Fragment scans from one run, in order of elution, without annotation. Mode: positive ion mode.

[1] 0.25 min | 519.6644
       M/Z  Abundance
---------------------
   98.9746         84
  126.0554        227
  138.0560        999
  139.0607         85
  144.0674        121
  150.0530         87
  158.9960        137
  168.0665        414
  170.9976        162
  177.0086        215
  186.0769        294
  189.0069        131
  191.0386         84
  201.0078         87
  204.0875        281
  219.0192        160
  237.0267        114
  261.0286        456
  276.0788         86
  279.0403        962
  280.0416        118
  321.0488        303

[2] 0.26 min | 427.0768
       M/Z  Abundance
---------------------
   98.9806        160
  104.1060        138
  124.9902        163
  140.9871        148
  153.0491        181
  158.9969        177
  170.9975        278
  175.0484        137
  179.0266        155
  183.0497        174
  184.0540        144
  189.0076        274
  191.0213        137
  203.0400        163
  219.0161        258
  237.0307        229
  245.0496        326
  246.0505        152
  261.0306        432
  263.0613        317
  279.0381        999
  283.0367        165

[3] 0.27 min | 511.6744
       M/Z  Abundance
---------------------
   98.0600         58
  104.1090         49
  127.0387         38
  138.0510         40
  144.0717         42
  168.0681         55
  169.0374         47
  173.0304         46
  182.0537         49
  185.0371         60
  186.0785         48
  204.0870         51
  229.0742         48
  245.0562         39
  256.0715         49
  266.0792         42
  305.0886         51
  347.0885         68
  359.7187         45
  365.1058        999
  366.1108        245
  367.1124         80

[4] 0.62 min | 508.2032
       M/Z  Abundance
---------------------
   54.0272         21
   85.0286         23
   88.8952         20
   91.0371         23
   97.0293         23
  103.0545         68
  107.0485         37
  110.0782         21
  120.0810        999
  121.0840         83
  127.0370         28
  131.0525         82
  131.0717         25
  145.0476         34
  149.0586         88
  163.0651         28
  166.0868        790
  167.0892        107
  168.0922         30
  205.0071         21
  321.0552         22
  365.1098         41

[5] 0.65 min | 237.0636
       M/Z  Abundance
---------------------
   94.9783        459
   97.0284        526
   98.9799        472
  110.9768        621
  115.0381        756
  128.0196        810
  128.0601        607
  128.9880        513
  129.0715        999
  129.9725        459
  132.0269        452
  143.0009        661
  146.9724        695
  152.9851        459
  158.9954        729
  166.0603        479
  170.9136        486
  191.0412        830
  196.1127        864
  201.0042        736
  212.1097        682
  219.0203        702

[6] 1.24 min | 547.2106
       M/Z  Abundance
---------------------
  115.0403         84
  120.0682         87
  146.0629         99
  159.0908        113
  170.0627         84
  170.9918         97
  173.9626         88
  188.0708        999
  205.1003        371
  206.1046         86
  225.0324         86
  236.0144         88
  238.9706         84
  272.0672        102
  298.0216         86
  302.0052         81
  314.0971         93
  315.9140         96
  341.0454        103
  356.9869         84
  367.1691        104
  459.1146         88

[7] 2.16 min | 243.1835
       M/Z  Abundance
---------------------
   61.0770         50
   81.0697        140
   82.0750         44
   83.9086         49
   84.0833         98
   93.0686         58
   95.0840         90
  102.0303         53
  102.0915        999
  103.0938        111
  104.0968         45
  108.0789         53
  122.9738         45
  123.1166        372
  124.1205         45
  128.1075        174
  129.1172         46
  130.0019         51
  159.0832         45
  164.9914         45
  185.9471         49
  232.9672         49

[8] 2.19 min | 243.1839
       M/Z  Abundance
---------------------
   79.0553         50
   81.0695        103
   84.0820         78
   85.0640         25
   95.0856         82
   96.0879         25
  102.0918        999
  103.0953         51
  123.1168        259
  124.1194         63
  128.1065        141

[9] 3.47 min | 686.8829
       M/Z  Abundance
---------------------
  110.0721        225
  119.0830        987
  140.0705        364
  156.0798        175
  183.1510        741
  195.0775        777
  205.1195        190
  211.1455        703
  230.1136        999
  231.1183        252
  252.1106        630
  282.1797        747
  298.1771        187
  308.1832        221
  325.1888        186
  334.1859        202
  365.2041        330
  365.7054        209
  405.2184        187
  413.7319        372
  448.2319        259
  615.3604        190

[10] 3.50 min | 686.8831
       M/Z  Abundance
---------------------
   95.8988        143
  110.0714        323
  119.0806        544
  138.0685        184
  178.0520        191
  183.1491        999
  195.0760        342
  211.1430        548
  212.1012        182
  230.1148        533
  231.1184        193
  237.1297        166
  252.1120        237
  282.1803        178
  365.2081        200
  365.7044        269
  378.2283        148
  415.2601        357
  448.2264        157
  449.2299        162
  456.2778        398
  478.3082        168

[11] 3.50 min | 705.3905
       M/Z  Abundance
---------------------
   84.0434        108
   86.1005        107
  136.0734        150
  157.1073        237
  159.1008        111
  183.1475        127
  217.0805        208
  229.1548        999
  230.1550        131
  249.1652        110
  268.1747        107
  305.1741        118
  307.1532        111
  323.7166        108
  331.1188        117
  457.7438        121
  538.6632        130
  558.3693        137
  623.3777        117
  644.0241        208
  645.0310        104
  682.9120        146

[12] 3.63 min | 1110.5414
       M/Z  Abundance
---------------------
   86.0958         72
  120.0848        119
  171.0750         72
  183.1527        255
  189.1258         81
  191.1197         69
  209.9231         67
  211.1429        190
  211.1789         65
  268.1651         70
  286.1770        999
  287.1794        384
  385.2361         65
  386.2454        175
  477.3168         71
  549.2664         67
  712.5831         76
  903.9092         71
  960.6951         67
  977.1539         75
 1009.9918         66
 1092.0060         77

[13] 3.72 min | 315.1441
       M/Z  Abundance
---------------------
   91.0532        103
  103.0570        116
  105.0681        230
  106.0745         99
  107.0811         97
  131.0035         94
  133.0655        999
  134.0687        212
  136.0776         92
  145.1013        102
  151.0808        118
  163.0034        110
  172.0945        120
  172.9808        108
  180.9638         97
  181.9679        131
  183.0233         99
  185.0728        113
  194.9417        100
  196.9423         94
  235.1297        123
  239.8779        110

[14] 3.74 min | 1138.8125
       M/Z  Abundance
---------------------
  138.0605        135
  168.0670        129
  183.1501        334
  189.1187        189
  204.0950        127
  211.1449        534
  286.1758        999
  287.1863        282
  288.1846        125
  312.1028        141
  365.1039        163
  406.1585        121
  680.3593        121
  899.4386        143
  938.1617        123
  964.6733        121
  989.6962        137
 1009.7582        131
 1028.2296        125
 1067.0638        145
 1067.7782        139
 1138.8081        121

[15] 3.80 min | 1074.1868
       M/Z  Abundance
---------------------
   86.1024         50
  183.1500        227
  184.1469         46
  203.0706         48
  211.1443        290
  212.1472        151
  244.0946        100
  284.1555         55
  286.1152         65
  286.1761        999
  287.1809        157
  367.3748         50
  385.2419        138
  386.2502         67
  401.2400         60
  659.2874         51
  686.8870         49
  786.0242         50
  791.7078         48
  862.7220         50
  875.0738         46
  940.7631         51

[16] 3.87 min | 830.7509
       M/Z  Abundance
---------------------
  124.0808        103
  158.0920        139
  183.1492        659
  187.1081        211
  187.1392        115
  189.1256        131
  190.0985        108
  211.1445        256
  212.1437        135
  286.1052        112
  286.1769        999
  287.1819        164
  312.1555        107
  365.2140        117
  525.1898         98
  575.4028         98
  644.4427        112
  644.8617        129
  667.2995        112
  677.8004        114
  746.0737        107
  797.3895         98

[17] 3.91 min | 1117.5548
       M/Z  Abundance
---------------------
  183.1510        502
  211.1472        186
  215.1394        194
  286.1767        999
  287.1829        219
  297.1852        114
  347.1188        251
  385.2436        189
  416.1465        155
  595.3664        108
  632.7991        122
  774.3635        111
  778.7021        134
  868.3896        106
  872.4244        108
  886.4306        117
  924.9409        119
  929.3425        117
  953.9610        109
  974.4720        170
  974.9648        123
 1117.5614        126

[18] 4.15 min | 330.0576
       M/Z  Abundance
---------------------
  107.0656        290
  108.0443        999
  110.0647        270
  127.0489        293
  128.0524        246
  132.0557        262
  133.0627        250
  147.1234        321
  152.0416        297
  154.0604        333
  156.0157        266
  156.0799        718
  170.0519        500
  173.0557        270
  180.0109        270
  209.0361        297
  212.0399        516
  214.0202        250
  288.0540        281
  311.0849        337
  313.0810        385
  324.0821        349

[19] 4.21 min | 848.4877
       M/Z  Abundance
---------------------
   86.0956        288
  129.1023        486
  185.1642        535
  213.1586        999
  231.1719        630
  344.2506        393
  428.2119        327
  457.2291        340
  457.7240        293
  492.2439        303
  520.7545        572
  521.2507        616
  521.7441        320
  556.2830        296
  570.2822        796
  570.7908        655
  619.8292        862
  620.3226        725
  620.8209        410
  676.3672        322
  676.8696        469
  677.8777        332

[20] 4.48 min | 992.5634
       M/Z  Abundance
---------------------
   86.0987        260
  136.0760        361
  169.1347        533
  183.1484        541
  197.1287        999
  205.1189        496
  230.1135        358
  280.1657        340
  281.1680        348
  325.1917        283
  365.2029        251
  413.7268        318
  426.2315        397
  456.2729        327
  464.2330        295
  470.7769        323
  545.2834        285
  572.8339        253
  587.3896        339
  603.3469        297
  721.4487        321
  729.4032        280

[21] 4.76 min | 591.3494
       M/Z  Abundance
---------------------
   91.0559         51
  105.0683         41
  117.0708         44
  155.0839         25
  205.1024         59
  233.1331        297
  234.1366         44
  278.1905        999
  279.1936        272
  280.1989         26

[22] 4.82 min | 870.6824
       M/Z  Abundance
---------------------
  104.0522        236
  110.0698        500
  114.0909        282
  120.0798        781
  129.1023        999
  159.0934        526
  173.1302        404
  183.1524        196
  187.1470        444
  191.1201        204
  195.0865        208
  199.1808        227
  201.0863        261
  201.1242        393
  215.1372        299
  217.0901        191
  227.1709        191
  239.1204        311
  242.1156        191
  242.1492        208
  257.1143        738
  670.3889        202

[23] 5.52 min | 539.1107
       M/Z  Abundance
---------------------
  133.1050        106
  179.1473        103
  184.0770        192
  216.9068        112
  269.1034        161
  276.8574        103
  351.0718        109
  371.2445        109
  378.0778        125
  392.0179        106
  410.0657        101
  422.0862        121
  450.0766        168
  466.0823        163
  471.1136        103
  480.0946        240
  481.1149        111
  482.0944        134
  482.1516        111
  509.0979        197
  511.1037        108
  539.1088        999

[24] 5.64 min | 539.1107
       M/Z  Abundance
---------------------
  145.0199         92
  173.0305         93
  213.1321         86
  259.1281         93
  263.1369        104
  295.2200         92
  335.0663         86
  400.7086         88
  404.1140         85
  425.1009        104
  439.0144         93
  440.0938         88
  448.0989         89
  451.0957        205
  454.1037        151
  466.0878         89
  469.1010        119
  480.1010        194
  481.1035         91
  482.0890        112
  483.0985         88
  539.1108        999

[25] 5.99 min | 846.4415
       M/Z  Abundance
---------------------
   54.9118         51
   77.0411         55
  107.0873         46
  118.0769         46
  119.0859        999
  120.0914        121
  129.0569         78
  133.1049         46
  135.0499         52
  135.0799        306
  147.0689         73
  204.9984         48
  237.1087         52
  281.1389        256
  282.2035         47
  295.1260         51
  415.2108        611
  416.2144         99
  417.2104         72
  437.1928        611
  438.1973         84
  656.8544         46

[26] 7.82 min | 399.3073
       M/Z  Abundance
---------------------
  101.0589         60
  106.0285         72
  117.9583         69
  118.9578         78
  133.9734         64
  144.9840         75
  158.8353         57
  159.9696         59
  172.1322        121
  191.0700         65
  217.0884         79
  217.1148         60
  244.2169         64
  251.2406         67
  254.8866         57
  271.9840         61
  284.8961         61
  301.0802         68
  312.2905         75
  341.2071         59
  397.2885         61
  399.3069        999

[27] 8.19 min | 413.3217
       M/Z  Abundance
---------------------
   45.0029         80
  130.9259         89
  135.1168         95
  151.1123         91
  158.0817        106
  161.1077         75
  169.0243         82
  172.0928         84
  194.9941         97
  203.0136         82
  251.0889         97
  261.2663         93
  281.1134        108
  283.1367         89
  291.2687         84
  296.3044         86
  301.1314        135
  301.1797        100
  356.8042         87
  379.3250        108
  394.2955        106
  413.3234        999

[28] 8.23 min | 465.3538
       M/Z  Abundance
---------------------
  133.0865         98
  174.9891         86
  179.0646         98
  186.9242        108
  197.0258        120
  197.0648        106
  237.1087        104
  240.0768         84
  247.8927         94
  248.9047        104
  261.0994         98
  278.8750         91
  279.1274         86
  316.9780        121
  326.8965        104
  333.2381         94
  341.1405         93
  343.2144         88
  353.2383        194
  354.2239        101
  462.2542         86
  465.3532        999

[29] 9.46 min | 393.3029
       M/Z  Abundance
---------------------
   95.0900         57
  107.0721         56
  109.1036         62
  121.0339         61
  148.0753         58
  149.0265        999
  150.0291        240
  156.9861         67
  158.0810         59
  158.9637         54
  163.0078         62
  167.0414        103
  177.0934         65
  184.8900        164
  221.1250         67
  255.0896         60
  274.1223         54
  279.2074         53
  281.1806         59
  311.1345         58
  354.1500         62
  391.2045         97

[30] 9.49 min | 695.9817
       M/Z  Abundance
---------------------
   87.0464        999
  115.0791        226
  145.0865        258
  145.1079        261
  175.1353        229
  184.8921        276
  197.1234        226
  203.1284        294
  252.9007        254
  283.2747        244
  305.8593        251
  319.2318        244
  323.2633        236
  341.1984        226
  345.2292        269
  359.2076        290
  458.2903        229
  516.3734        276
  559.2415        251
  646.4379        254
  675.4573        351
  675.5286        283

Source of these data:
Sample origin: Homo sapiens
Mass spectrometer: maXis
Study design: Untargeted LC-MS metabolomics of human breast milk samples to detect maternal drugs and dietary compounds in milk. The runs are milk samples from mothers plus blanks; there is no experimental group design.
Material: breast milk
Method: RPLC positive mode, maXis impact HD
Title: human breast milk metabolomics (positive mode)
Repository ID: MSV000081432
